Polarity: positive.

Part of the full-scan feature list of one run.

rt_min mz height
5.04 115.970 1.4e1
5.05 594.280 4.6e1
5.05 111.984 2.2e1
5.05 237.120 1.8e1
5.05 655.184 1.2e1
5.06 589.203 4.5e1
5.07 596.284 3.2e1
5.07 158.004 2.5e1
5.08 171.997 1.2e1
5.09 347.079 2.4e1
5.09 114.971 1.3e1
5.10 448.188 1.5e1
5.11 425.206 3.4e1
5.11 163.061 2.4e1
5.11 177.060 2.4e1
5.11 463.151 1.9e1
5.11 115.970 1.3e1
5.11 103.041 1.3e1
5.12 317.038 5.5e1
5.12 442.238 4.7e1
5.12 307.102 4.5e1
5.12 145.053 2.2e1
5.12 130.016 1.2e1
5.12 139.992 1.4e1
5.13 358.280 3.5e1
5.14 154.997 1.7e1
5.17 186.963 4.5e1
5.18 588.326 1.5e1
5.18 111.989 2.0e1
5.20 503.205 4.8e1
5.20 141.962 3.2e1
5.20 655.190 2.8e1
5.20 601.184 1.7e1
5.21 565.163 1.7e1
5.23 105.035 3.2e1
5.23 158.009 2.3e1
5.24 110.022 1.7e1
5.24 383.149 1.2e1
5.25 112.018 2.0e1
5.26 159.968 1.1e1
5.27 787.228 1.6e1
5.29 354.092 3.1e1
5.29 590.090 2.8e1
5.29 525.124 4.2e1
5.29 1530.318 3.9e1
5.29 524.260 1.4e1
5.29 101.064 1.3e1
5.30 757.208 5.1e1
5.30 546.052 1.9e1
5.31 830.187 2.9e1
5.32 957.260 2.0e1
5.33 507.122 3.8e1
5.34 845.222 5.3e1
5.34 133.105 5.0e1
5.34 393.196 2.7e1
5.34 209.163 2.4e1
5.35 815.215 1.5e1
5.36 993.299 2.0e1
5.39 835.290 4.1e1
5.39 495.138 1.4e1
5.40 128.954 4.1e1
5.40 111.987 1.7e1
5.40 159.973 1.3e1
5.40 128.956 5.3e1
5.40 837.284 1.7e1
5.40 169.985 1.5e1
5.40 110.018 1.5e1
5.40 145.938 1.1e1
5.41 182.981 1.2e1
5.42 897.289 1.1e1
5.44 112.018 2.1e1
5.44 521.247 2.0e1
5.44 130.011 1.5e1
5.45 685.187 2.5e1
5.45 115.967 1.7e1
5.45 775.238 1.4e1
5.45 771.225 1.4e1
5.46 720.226 4.8e1
5.49 110.021 1.6e1
5.50 830.228 1.6e1
5.50 331.084 2.8e1
5.50 130.016 1.2e1
5.51 331.092 4.4e1
5.51 111.987 2.2e1
5.52 671.197 3.9e1
5.52 463.216 2.7e1
5.52 100.510 1.4e1
5.53 515.160 4.3e1
5.53 285.177 2.6e1
5.53 609.282 1.9e1
5.53 711.200 1.8e1
5.53 653.194 1.8e1
5.54 285.173 3.5e1
5.55 715.205 4.4e1
5.56 835.279 4.5e1
5.58 271.196 2.0e1
5.59 154.999 1.7e1
5.60 235.000 1.1e1
5.61 497.214 1.4e1
5.61 112.018 2.2e1
5.62 158.010 2.4e1
5.62 111.986 2.3e1
5.63 115.969 1.6e1
5.64 491.125 3.4e1
5.64 143.962 1.1e1
5.66 130.012 1.4e1
5.72 692.209 2.6e1
5.72 491.134 2.0e1
5.73 110.020 2.3e1
5.73 580.146 1.8e1
5.74 772.225 5.0e1
5.74 115.967 1.5e1
5.76 213.152 4.9e1
5.77 156.969 1.1e1
5.78 171.996 1.2e1
5.78 130.010 1.3e1
5.79 186.962 4.3e1
5.81 579.148 4.5e1
5.81 1429.721 1.5e1
5.81 159.971 1.4e1
5.82 115.971 1.8e1
5.82 102.013 1.1e1
5.83 111.987 1.8e1
5.83 100.510 1.7e1
5.84 141.964 4.8e1
5.84 112.019 3.0e1
5.86 1429.034 2.6e1
5.90 237.964 4.1e1
5.90 340.303 1.9e1
5.90 111.985 1.9e1
5.90 121.030 1.2e1
5.93 358.145 4.5e1
5.94 340.142 2.2e1
5.94 1481.137 1.3e1
5.94 112.017 2.2e1
5.94 115.966 2.0e1
5.94 717.217 1.7e1
5.94 102.014 1.3e1
5.94 1279.356 1.2e1
5.95 1477.917 3.5e1
5.95 689.211 1.5e1
5.95 1466.895 1.2e1
5.97 687.207 4.1e1
5.97 158.008 2.6e1
5.97 114.975 1.3e1
5.97 145.934 1.3e1
5.98 112.020 2.5e1
5.98 1484.135 1.1e1
5.99 141.963 3.4e1
5.99 171.999 1.7e1
5.99 741.215 1.2e1
6.00 154.997 1.9e1
6.03 111.989 2.6e1
6.03 145.937 1.5e1
6.05 673.249 1.1e1
6.07 159.971 1.4e1
6.08 659.206 4.1e1
6.08 115.966 1.5e1
6.10 111.984 2.6e1
6.11 689.218 4.7e1
6.11 143.969 1.1e1
6.15 866.271 1.6e1
6.16 818.241 1.6e1
6.17 128.958 5.6e1
6.18 139.989 1.4e1
6.20 111.523 1.2e1
6.22 659.207 1.4e1
6.22 117.962 1.3e1
6.24 115.970 1.6e1
6.25 115.080 4.5e1
6.25 159.968 1.2e1
6.27 169.981 2.0e1
6.27 100.512 1.5e1
6.27 271.197 1.5e1
6.28 154.992 2.1e1
6.31 158.011 2.3e1
6.32 430.136 3.9e1
6.33 481.323 3.9e1
6.33 182.991 1.3e1
6.34 457.111 3.7e1
6.34 669.194 2.7e1
6.36 115.967 1.5e1
6.37 442.273 2.9e1
6.37 145.933 1.5e1
6.38 130.012 1.4e1
6.38 186.960 4.6e1
6.39 241.893 1.1e1
6.40 158.006 2.6e1
6.40 547.290 2.0e1
6.41 171.999 1.6e1
6.43 141.962 3.7e1
6.44 195.143 4.1e1
6.44 325.107 1.3e1
6.44 177.134 1.9e1
6.45 141.966 4.6e1
6.46 112.964 1.4e1
6.47 419.099 5.0e1
6.47 112.018 3.5e1
6.49 405.122 4.5e1
6.49 110.020 2.8e1
